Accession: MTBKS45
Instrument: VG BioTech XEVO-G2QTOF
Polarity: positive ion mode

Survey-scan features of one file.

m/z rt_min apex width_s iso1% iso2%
391.283 12.07 3.0e2 1 - -
231.103 12.07 2.7e2 2 - -
217.107 12.07 4.0e2 3 - -
233.083 12.08 3.7e2 1 - -
115.086 12.08 2.8e2 0 - -
170.096 12.08 4.2e2 2 - -
130.162 12.08 3.5e2 1 - -
266.146 12.08 2.8e2 1 - -
457.261 12.08 2.7e2 1 - -
139.914 12.08 4.1e2 3 - -
271.975 12.08 3.1e2 1 - -
149.023 12.09 3.1e2 1 - -
170.099 12.09 3.7e2 1 - -
215.121 12.09 4.8e2 1 - -
174.132 12.10 3.0e2 1 - -
187.129 12.10 2.7e2 1 - -
217.103 12.10 4.3e2 1 - -
234.021 12.11 5.4e2 1 - -
233.080 12.11 5.0e2 4 - -
130.159 12.11 3.6e2 5 - -
429.239 12.11 5.6e2 2 - -
207.158 12.12 3.7e2 2 - -
231.099 12.12 3.8e2 3 - -
368.299 12.12 3.7e2 3 - -
339.344 12.12 4.9e2 1 - -
391.274 12.12 2.8e2 1 - -
422.305 12.12 2.8e2 2 - -
251.186 12.12 3.0e2 2 - -
146.981 12.13 5.7e2 6 - -
158.096 12.13 3.7e2 2 - -
249.206 12.14 5.2e2 5 - -
339.349 12.14 3.4e2 1 - -
354.283 12.14 3.2e2 2 - -
245.113 12.14 5.0e2 1 - -
359.237 12.14 3.8e2 1 - -
174.128 12.15 5.8e2 3 - -
233.076 12.15 4.0e2 2 - -
684.204 12.15 3.2e2 0 - -
698.212 12.15 3.0e2 1 - -
359.245 12.15 2.6e2 1 - -
698.220 12.15 4.1e2 1 - -
262.183 12.15 3.3e2 1 - -
217.105 12.16 5.8e2 2 - -
104.105 12.16 3.6e2 1 - -
354.289 12.16 3.0e2 1 - -
139.914 12.16 3.5e2 1 - -
112.086 12.16 5.2e2 2 - -
684.193 12.16 2.9e2 1 - -
232.015 12.16 2.7e2 0 - -
699.220 12.16 3.1e2 1 72 -
289.144 12.17 4.5e2 2 - -
279.101 12.17 5.2e2 1 - -
102.126 12.17 3.6e2 0 - -
705.126 12.17 2.8e2 1 - -
684.203 12.17 3.5e2 3 - -
234.021 12.18 4.0e2 2 - -
705.136 12.18 3.7e2 1 - -
130.157 12.18 3.3e2 2 - -
207.157 12.18 3.4e2 1 - -
339.342 12.18 3.0e2 1 - -
429.246 12.18 3.0e2 1 45 -
196.064 12.18 3.8e2 1 - -
231.099 12.19 4.1e2 2 - -
289.139 12.20 4.3e2 1 - -
698.223 12.20 3.4e2 1 - -
158.097 12.20 3.3e2 2 - -
280.248 12.20 2.6e2 1 - -
429.237 12.20 4.7e2 3 - -
233.077 12.20 4.0e2 1 - -
354.284 12.20 2.8e2 2 - -
375.215 12.21 6.4e2 8 - -
173.079 12.21 2.7e2 1 - -
429.246 12.21 3.6e2 1 - -
422.308 12.21 2.8e2 2 - -
196.063 12.22 3.5e2 1 - -
234.016 12.22 3.7e2 2 - -
171.154 12.22 3.7e2 1 - -
207.160 12.22 3.0e2 1 - -
171.149 12.23 5.2e2 5 - -
217.105 12.23 4.3e2 1 - -
368.297 12.23 3.5e2 1 - -
249.205 12.23 3.7e2 3 - -
289.142 12.23 3.6e2 2 - -
196.065 12.24 3.9e2 2 - -
359.241 12.24 2.8e2 4 - -
635.418 12.24 2.7e2 1 - -
170.097 12.24 3.5e2 6 - -
233.082 12.24 4.1e2 2 - -
112.088 12.27 4.6e2 3 - -
102.127 12.27 3.2e2 3 - -
391.284 12.27 4.1e2 3 - -
187.126 12.28 2.7e2 3 - -
245.113 12.28 6.0e2 2 - -
229.141 12.28 5.7e2 8 - -
217.105 12.28 4.5e2 0 - -
158.097 12.28 3.3e2 4 - -
233.080 12.28 5.0e2 1 - -
234.020 12.29 4.1e2 2 - -
232.015 12.29 2.8e2 1 - -
257.134 12.29 2.9e2 1 - -
289.143 12.29 4.7e2 1 - -
375.208 12.29 3.7e2 1 - -
112.089 12.29 3.6e2 1 - -
368.301 12.30 3.7e2 1 - -
102.127 12.30 3.0e2 1 - -
158.098 12.30 2.9e2 1 - -
104.107 12.30 5.6e2 0 - -
375.220 12.30 5.8e2 0 - -
271.976 12.30 2.8e2 4 - -
231.104 12.30 2.7e2 1 - -
245.114 12.30 5.6e2 1 - -
187.128 12.31 2.9e2 1 - -
375.217 12.31 5.1e2 1 - -
249.204 12.31 3.2e2 1 - -
289.141 12.31 3.9e2 2 22 -
173.079 12.31 2.8e2 5 - -
139.914 12.32 4.1e2 0 - -
249.207 12.32 3.2e2 3 - -
217.105 12.32 5.7e2 5 - -
279.091 12.32 5.6e2 1 - -
359.240 12.32 3.8e2 1 - -
158.094 12.32 2.7e2 1 - -
112.083 12.32 2.6e2 1 - -
354.282 12.32 3.2e2 3 - -
234.018 12.32 4.3e2 1 - -
171.149 12.33 4.2e2 2 - -
611.176 12.33 3.3e2 1 - -
231.094 12.33 2.9e2 1 - -
187.125 12.34 2.8e2 1 - -
233.081 12.34 3.8e2 1 - -
368.301 12.34 4.1e2 1 - -
231.097 12.34 3.1e2 2 - -
229.138 12.35 3.8e2 1 - -
375.220 12.35 4.8e2 1 - -
625.199 12.35 5.8e2 1 - -
632.117 12.35 5.8e2 1 - -
626.208 12.35 4.3e2 1 40 -
289.146 12.36 2.9e2 1 - -
112.086 12.36 3.8e2 1 - -
633.108 12.36 5.5e2 1 - -
245.112 12.36 5.0e2 1 - -
249.202 12.36 2.6e2 1 - -
429.238 12.36 4.7e2 1 - -
102.127 12.36 3.6e2 1 - -
279.095 12.37 6.1e2 1 - -
130.159 12.37 3.1e2 1 - -
612.182 12.37 6.2e2 2 - -
215.124 12.37 5.3e2 2 - -
104.107 12.37 4.0e2 2 - -
231.099 12.37 3.4e2 2 - -
633.113 12.37 5.7e2 2 - -
171.149 12.37 4.9e2 1 - -
626.194 12.37 4.0e2 2 - -
289.140 12.37 3.8e2 1 - -
338.342 12.38 2.7e2 2 - -
158.096 12.38 4.5e2 2 - -
170.096 12.38 3.8e2 3 - -
625.196 12.38 4.2e2 1 - -
459.310 12.38 2.7e2 1 - -
249.208 12.39 4.0e2 3 - -
626.201 12.39 3.5e2 1 - -
633.123 12.39 3.2e2 2 - -
146.985 12.39 2.8e2 1 - -
174.129 12.39 4.9e2 4 - -
611.182 12.39 4.7e2 1 - -
231.105 12.39 3.6e2 1 - -
217.100 12.39 2.8e2 1 - -
391.283 12.39 3.6e2 0 - -
631.118 12.39 6.3e2 1 - -
429.242 12.39 5.7e2 3 - -
171.150 12.40 4.2e2 3 - -
187.125 12.40 3.1e2 1 - -
217.108 12.40 4.7e2 1 - -
104.106 12.40 4.4e2 2 - -
422.304 12.40 3.0e2 1 - -
229.145 12.40 5.3e2 1 - -
289.145 12.40 4.2e2 1 - -
130.160 12.40 3.8e2 1 - -
280.249 12.40 2.8e2 2 - -
174.134 12.41 3.3e2 1 - -
632.107 12.41 3.1e2 1 - -
391.285 12.41 3.0e2 1 - -
232.016 12.41 4.6e2 2 - -
289.149 12.41 3.5e2 1 - -
289.140 12.41 3.1e2 1 - -
102.127 12.41 3.8e2 1 - -
238.199 12.41 2.8e2 1 - -
196.065 12.41 4.0e2 1 - -
234.026 12.42 3.0e2 1 - -
257.134 12.42 2.7e2 0 - -
231.100 12.42 3.8e2 4 - -
415.283 12.42 3.3e2 2 - -
526.428 12.43 2.7e2 1 - -
271.192 12.43 6.4e2 1 - -
375.216 12.44 6.4e2 3 - -
217.104 12.44 4.4e2 2 - -
408.364 12.44 2.7e2 1 - -
429.239 12.44 5.1e2 3 - -
215.125 12.45 5.9e2 2 - -
547.356 12.45 3.1e2 1 - -
171.153 12.45 3.4e2 1 - -
338.344 12.45 2.9e2 1 - -
139.913 12.45 3.9e2 1 - -
289.144 12.45 3.7e2 2 - -
233.080 12.45 5.0e2 3 - -
174.127 12.45 3.7e2 1 - -
368.301 12.46 4.1e2 4 29 -
102.127 12.46 2.8e2 2 - -
102.091 12.46 2.8e2 1 - -
234.023 12.47 3.4e2 1 - -
174.132 12.47 2.9e2 1 - -
245.124 12.47 2.8e2 1 - -
217.104 12.47 4.0e2 2 - -
429.237 12.47 5.1e2 1 - -
171.150 12.48 4.1e2 1 - -
257.135 12.48 2.6e2 1 - -
289.138 12.48 3.3e2 1 - -
233.077 12.49 3.7e2 2 - -
182.188 12.49 3.4e2 1 - -
215.127 12.49 6.4e2 3 - -
245.115 12.49 6.0e2 1 - -
170.097 12.49 4.4e2 5 - -
139.916 12.50 3.2e2 4 - -
146.978 12.50 4.7e2 1 - -
231.098 12.50 4.4e2 2 - -
368.299 12.50 4.3e2 1 - -
136.021 12.50 2.7e2 1 - -
289.140 12.50 3.1e2 2 - -
635.407 12.50 2.6e2 1 - -
174.128 12.50 5.1e2 5 - -
207.161 12.50 2.9e2 0 - -
173.077 12.51 2.7e2 2 - -
187.126 12.51 2.7e2 2 - -
217.105 12.51 4.8e2 5 - -
104.107 12.51 3.7e2 1 - -
196.064 12.51 3.4e2 2 - -
231.102 12.52 4.7e2 1 - -
368.301 12.52 4.0e2 2 - -
249.207 12.52 3.2e2 1 - -
233.080 12.53 5.6e2 3 - -
289.143 12.53 3.2e2 1 - -
139.914 12.53 3.2e2 1 - -
174.126 12.54 3.2e2 1 - -
215.126 12.54 6.4e2 3 - -
158.097 12.54 3.3e2 2 - -
139.917 12.54 2.9e2 2 - -
375.225 12.55 3.0e2 1 - -
429.236 12.55 4.4e2 2 31 -
249.207 12.55 2.9e2 1 - -
196.069 12.55 3.0e2 1 - -
207.160 12.55 3.0e2 2 - -
280.248 12.55 2.7e2 2 - -
338.345 12.56 3.2e2 2 - -
391.288 12.56 4.0e2 1 - -
289.140 12.56 3.6e2 3 - -
368.299 12.57 4.5e2 1 - -
145.986 12.57 4.2e2 2 - -
271.979 12.57 2.6e2 2 - -
287.158 12.57 4.5e2 1 - -
465.336 12.57 2.7e2 1 - -
196.071 12.58 2.7e2 1 - -
206.019 12.58 3.7e2 1 - -
192.986 12.58 3.7e2 1 - -
238.027 12.58 3.6e2 2 - -
130.159 12.58 6.1e2 1 - -
368.305 12.58 3.3e2 2 - -
375.213 12.59 5.0e2 1 - -
174.128 12.59 4.1e2 1 - -
251.187 12.59 2.8e2 1 - -
236.029 12.59 6.3e2 2 - -
130.161 12.59 4.6e2 1 - -
112.084 12.59 2.8e2 1 - -
229.144 12.59 5.7e2 1 - -
105.954 12.59 4.5e2 2 - -
196.064 12.59 4.0e2 1 - -
217.110 12.59 2.9e2 1 - -
233.078 12.59 3.7e2 3 - -
233.084 12.60 3.5e2 2 - -
465.331 12.60 3.1e2 1 - -
206.016 12.60 2.8e2 1 - -
249.208 12.60 3.8e2 1 - -
375.216 12.61 5.6e2 1 - -
279.097 12.61 4.8e2 1 - -
102.091 12.61 2.9e2 2 - -
182.194 12.61 4.8e2 1 - -
375.211 12.61 3.8e2 1 - -
485.301 12.61 2.6e2 1 - -
215.124 12.61 5.0e2 1 - -
173.081 12.61 2.9e2 1 - -
503.337 12.61 2.6e2 2 - -
359.238 12.62 3.3e2 1 - -
158.097 12.62 3.0e2 1 - -
171.152 12.62 3.3e2 1 - -
289.142 12.62 2.9e2 1 - -
217.104 12.63 6.2e2 2 - -
182.192 12.63 4.1e2 1 - -
547.362 12.63 2.8e2 1 - -
234.012 12.63 2.6e2 1 - -
173.077 12.63 3.2e2 2 - -
102.129 12.64 4.2e2 2 - -
375.216 12.64 6.1e2 1 - -
359.236 12.64 3.0e2 1 - -
233.081 12.64 4.5e2 2 - -
139.914 12.64 4.4e2 2 - -
272.188 12.64 3.4e2 1 - -
101.072 12.64 3.1e2 1 - -
359.241 12.65 4.1e2 2 - -
171.148 12.65 3.8e2 1 - -
217.105 12.65 5.8e2 1 - -
190.911 12.65 3.2e2 1 - -
327.192 12.65 2.8e2 2 - -
375.211 12.65 5.0e2 1 - -
459.310 12.66 2.6e2 1 - -
139.917 12.66 4.0e2 1 - -
249.204 12.67 2.8e2 0 - -
289.147 12.68 4.8e2 1 - -
234.020 12.68 2.7e2 1 - -
245.115 12.68 5.7e2 2 20 -
258.900 12.69 4.4e2 2 - -
231.099 12.69 3.7e2 1 - -
290.850 12.69 4.5e2 2 - -
415.280 12.69 3.1e2 1 - -
233.080 12.70 4.1e2 2 - -
391.287 12.70 2.6e2 1 - -
368.303 12.70 6.1e2 1 - -
174.129 12.70 4.4e2 2 - -
217.106 12.70 3.0e2 1 - -
375.212 12.71 4.2e2 2 - -
249.203 12.71 3.6e2 1 - -
207.157 12.71 2.6e2 1 - -
290.848 12.71 6.0e2 1 - -
146.985 12.71 2.9e2 1 - -
231.101 12.71 4.0e2 3 - -
422.307 12.72 3.4e2 2 36 -
274.876 12.72 6.2e2 1 - -
279.091 12.72 4.9e2 1 - -
139.914 12.72 3.8e2 5 - -
101.068 12.72 3.1e2 1 - -
271.977 12.72 2.9e2 1 - -
279.103 12.73 2.9e2 1 - -
249.208 12.73 4.8e2 1 - -
171.150 12.73 3.8e2 3 - -
375.215 12.74 4.5e2 2 - -
249.205 12.74 3.8e2 1 - -
430.240 12.74 3.5e2 2 - -
190.913 12.74 5.6e2 4 - -
251.186 12.74 3.6e2 1 - -
287.163 12.75 6.3e2 2 25 30
290.846 12.75 5.1e2 2 - -
234.019 12.75 3.0e2 1 - -
231.099 12.76 4.1e2 2 - -
229.142 12.76 3.9e2 2 - -
368.311 12.76 3.5e2 1 - -
289.144 12.76 4.0e2 1 - -
273.167 12.76 4.5e2 3 - -
750.521 12.76 2.9e2 1 69 -
170.097 12.76 3.5e2 1 - -
694.494 12.76 3.2e2 1 - -
238.204 12.77 3.7e2 1 - -
101.071 12.77 5.4e2 2 - -
233.077 12.77 3.6e2 1 - -
591.386 12.77 2.8e2 1 - -
105.954 12.77 2.8e2 0 - -
132.532 12.78 6.5e2 1 - -
103.955 12.78 5.8e2 1 - -
147.955 12.78 3.9e2 0 - -
167.015 12.78 2.9e2 1 - -
201.976 12.78 2.8e2 0 - -
195.123 12.78 5.0e2 1 - -
145.983 12.78 4.7e2 1 - -
490.816 12.78 3.6e2 1 - -
381.077 12.78 4.2e2 1 - -
226.013 12.78 4.1e2 1 - -
228.009 12.78 3.3e2 1 - -
158.097 12.78 4.0e2 1 - -
221.993 12.78 3.3e2 2 - -
354.935 12.78 5.8e2 1 - -
151.035 12.79 5.8e2 1 - -
167.522 12.79 5.2e2 1 - -
290.889 12.79 2.8e2 1 - -
204.993 12.79 2.8e2 1 - -
183.964 12.79 6.4e2 2 - -
295.886 12.79 6.1e2 1 - -
116.071 12.79 4.4e2 1 - -
244.023 12.79 4.2e2 1 - -
274.903 12.79 3.7e2 1 - -
261.896 12.79 3.3e2 1 - -
345.920 12.79 3.3e2 1 - -
308.890 12.79 5.0e2 1 - -
113.963 12.79 4.7e2 1 - -
202.998 12.79 4.5e2 1 - -
313.903 12.79 4.5e2 1 - -
159.007 12.79 3.7e2 2 - -
186.018 12.79 3.3e2 2 - -
179.994 12.79 3.3e2 1 - -
158.988 12.79 3.3e2 1 - -
115.965 12.79 6.2e2 1 - -
113.519 12.79 4.1e2 1 - -
288.948 12.79 4.1e2 1 - -
260.891 12.79 3.5e2 1 - -
